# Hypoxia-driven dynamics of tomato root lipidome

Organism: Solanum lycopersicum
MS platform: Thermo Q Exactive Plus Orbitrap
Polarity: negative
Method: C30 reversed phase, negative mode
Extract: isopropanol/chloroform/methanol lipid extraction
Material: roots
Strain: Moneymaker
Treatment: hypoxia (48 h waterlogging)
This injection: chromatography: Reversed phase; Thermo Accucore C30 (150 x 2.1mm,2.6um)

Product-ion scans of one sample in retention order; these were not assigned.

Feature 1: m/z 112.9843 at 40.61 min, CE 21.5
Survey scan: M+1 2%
  (68.9943; 10000)
  (70.8927; 126)
  (112.9843; 953)

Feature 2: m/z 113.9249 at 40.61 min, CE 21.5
  (68.9943; 1080)
  (69.9976; 841)
  (97.9299; 1243)
  (111.0316; 90)
  (113.9249; 10000)

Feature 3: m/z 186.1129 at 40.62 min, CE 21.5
  (116.9277; 322)
  (125.0959; 7139)
  (142.8970; 1279)
  (158.8926; 1962)
  (186.1128; 10000)

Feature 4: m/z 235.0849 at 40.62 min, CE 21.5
  (71.0344; 10000)
  (84.9200; 2233)
  (90.9320; 3870)
  (102.9316; 2253)
  (145.0157; 8262)
  (146.9584; 6104)
  (190.9267; 4106)

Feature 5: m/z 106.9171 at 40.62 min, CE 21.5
  (54.2733; 1458)
  (59.2545; 1395)
  (66.4035; 1528)
  (71.1770; 5317)
  (71.1811; 4517)
  (89.9242; 5684)
  (106.9172; 10000)

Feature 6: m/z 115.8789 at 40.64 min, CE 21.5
  (99.9244; 10000)
  (115.8790; 562)

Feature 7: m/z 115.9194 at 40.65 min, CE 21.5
  (70.3515; 261)
  (99.9243; 1107)
  (115.9194; 10000)

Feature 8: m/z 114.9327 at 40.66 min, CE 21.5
  (59.0123; 142)
  (68.9942; 573)
  (97.9300; 1007)
  (99.9243; 8799)
  (114.9327; 10000)

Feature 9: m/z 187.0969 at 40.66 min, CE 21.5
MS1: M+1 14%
  (53.9857; 169)
  (70.8907; 751)
  (70.8950; 412)
  (96.9727; 178)
  (99.9244; 446)
  (113.9244; 286)
  (115.9188; 254)
  (125.0958; 4521)
  (126.0992; 469)
  (142.8971; 917)
  (143.0700; 190)
  (143.8976; 903)
  (158.8924; 1078)
  (159.8927; 1696)
  (187.0969; 10000)

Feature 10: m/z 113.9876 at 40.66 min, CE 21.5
  (68.9626; 674)
  (68.9943; 10000)
  (69.9976; 7470)
  (70.9100; 4074)
  (97.9299; 8830)
  (113.9878; 1783)

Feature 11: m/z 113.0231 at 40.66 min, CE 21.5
  (68.9942; 10000)

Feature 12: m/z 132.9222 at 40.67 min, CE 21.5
  (100.9322; 869)
  (115.9194; 10000)
  (116.9196; 340)
  (132.9222; 1941)

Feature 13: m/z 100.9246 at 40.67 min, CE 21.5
  (99.9244; 3730)
  (100.8979; 71)
  (100.9246; 3340)
  (100.9322; 10000)
  (100.9628; 50)

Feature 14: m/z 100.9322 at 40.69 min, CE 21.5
  (69.9903; 272)
  (69.9946; 87)
  (100.9322; 10000)

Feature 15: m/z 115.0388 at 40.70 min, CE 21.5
  (52.9680; 113)
  (68.9943; 511)
  (69.9162; 127)
  (71.0485; 178)
  (81.8961; 124)
  (88.9388; 135)
  (97.9302; 822)
  (99.9243; 10000)
  (115.0386; 138)

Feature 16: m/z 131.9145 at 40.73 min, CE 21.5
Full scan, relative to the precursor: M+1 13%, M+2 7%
  (99.9244; 935)
  (100.9320; 504)
  (115.8779; 102)
  (115.9193; 10000)

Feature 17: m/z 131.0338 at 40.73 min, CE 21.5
  (71.0671; 2578)
  (85.0642; 1093)
  (87.0437; 2480)
  (98.9378; 714)
  (99.9244; 3667)
  (113.0229; 631)
  (113.9248; 10000)
  (129.0795; 472)
  (131.0338; 1610)

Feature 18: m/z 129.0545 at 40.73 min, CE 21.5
  (84.9835; 9712)
  (85.0280; 8823)
  (99.9243; 10000)
  (101.0232; 3411)
  (129.0548; 3706)

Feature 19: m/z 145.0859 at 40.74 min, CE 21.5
  (79.9963; 109)
  (83.0487; 236)
  (99.9244; 659)
  (100.9322; 7075)
  (101.0592; 137)
  (101.9325; 967)
  (115.9194; 10000)
  (116.9193; 989)
  (116.9271; 450)

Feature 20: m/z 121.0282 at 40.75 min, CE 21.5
  (53.0049; 292)
  (70.9693; 1515)
  (121.0281; 10000)

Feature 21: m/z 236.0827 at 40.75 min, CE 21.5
  (91.9301; 1458)
  (103.9188; 3000)
  (123.0571; 1173)
  (174.0083; 2737)
  (176.0242; 7344)
  (178.0404; 10000)
  (191.8336; 1322)
  (236.0832; 2820)

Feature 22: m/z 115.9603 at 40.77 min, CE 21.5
  (99.9243; 10000)
  (115.9566; 524)

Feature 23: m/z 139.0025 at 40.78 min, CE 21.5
  (89.9048; 2196)
  (104.0369; 2155)
  (111.0074; 3845)
  (139.0026; 10000)

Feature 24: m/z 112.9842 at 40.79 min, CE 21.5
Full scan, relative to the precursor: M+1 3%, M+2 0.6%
  (68.9943; 10000)
  (70.8937; 132)
  (112.9842; 990)

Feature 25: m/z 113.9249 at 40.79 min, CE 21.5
  (68.9943; 1151)
  (69.9976; 1227)
  (71.9367; 84)
  (97.9298; 1104)
  (113.9249; 10000)

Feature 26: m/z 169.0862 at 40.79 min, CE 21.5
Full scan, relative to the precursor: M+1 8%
  (71.0489; 667)
  (83.0488; 546)
  (97.0643; 533)
  (125.0591; 947)
  (125.0959; 10000)
  (159.9694; 376)
  (169.0859; 4250)

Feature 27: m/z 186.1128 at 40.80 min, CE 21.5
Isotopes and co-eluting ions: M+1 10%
  (99.9244; 477)
  (116.9266; 443)
  (121.0604; 418)
  (125.0959; 7441)
  (142.8973; 1199)
  (158.8922; 1935)
  (186.1127; 10000)

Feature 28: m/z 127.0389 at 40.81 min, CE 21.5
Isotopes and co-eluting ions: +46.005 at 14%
  (70.0493; 4119)
  (70.0536; 10000)
  (83.0489; 3582)
  (127.0392; 1478)

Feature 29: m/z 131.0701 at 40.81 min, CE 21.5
  (85.0644; 926)
  (87.0438; 2666)
  (99.9245; 4712)
  (113.9249; 10000)
  (131.0703; 2080)

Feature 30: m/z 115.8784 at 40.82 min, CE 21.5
  (99.9243; 10000)
  (115.8800; 564)
